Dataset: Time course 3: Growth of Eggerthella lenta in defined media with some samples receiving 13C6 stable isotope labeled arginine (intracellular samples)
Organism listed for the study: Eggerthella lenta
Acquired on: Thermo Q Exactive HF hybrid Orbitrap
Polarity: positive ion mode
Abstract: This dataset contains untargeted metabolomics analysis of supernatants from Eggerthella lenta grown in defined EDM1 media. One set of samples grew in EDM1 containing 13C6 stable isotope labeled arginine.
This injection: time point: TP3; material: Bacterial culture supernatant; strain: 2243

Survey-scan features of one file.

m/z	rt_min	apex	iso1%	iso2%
142.9557	4.31	1.2e5	-	-
182.9711	4.31	9.1e4	-	-
197.1682	4.31	9.0e4	-	-
239.1493	4.31	8.3e4	-	-
115.9643	4.31	7.8e4	-	-
196.1196	4.31	7.3e4	-	-
196.1874	4.31	5.9e4	-	-
241.2281	4.31	5.3e4	-	-
145.0974	4.31	4.7e4	-	-
245.1143	4.31	4.1e4	-	-
214.0331	4.32	3.4e5	-	-
198.1769	4.32	2.9e5	-	-
182.9394	4.32	7.2e4	-	-
214.1121	4.33	2.1e5	-	-
300.2020	4.33	5.2e4	-	-
137.9985	4.33	4.3e4	-	-
284.3317	4.34	4.1e4	-	-
97.9651	4.36	5.1e4	-	-
237.2326	4.37	8.8e4	-	-
152.0708	4.37	6.0e4	-	-
217.0978	4.37	4.9e4	-	-
214.1464	4.38	3.0e5	-	-
309.8954	4.38	5.2e4	-	-
880.6353	4.39	4.3e4	-	-
198.1958	4.40	8.3e4	-	-
166.1062	4.40	4.2e4	-	-
104.1071	4.41	8.4e4	-	-
294.8614	4.42	6.8e4	-	-
93.0404	4.42	4.5e4	-	-
141.9524	4.43	2.4e5	-	-
182.9757	4.43	2.1e5	-	-
214.0606	4.43	9.2e4	-	-
141.9894	4.43	8.7e4	-	-
227.1755	4.43	6.2e4	-	-
99.9693	4.43	5.6e4	-	-
114.9353	4.43	4.9e4	-	-
124.0758	4.43	4.8e4	-	-
198.1769	4.44	2.9e5	-	-
165.1026	4.44	1.4e5	-	-
182.1237	4.44	4.7e4	-	-
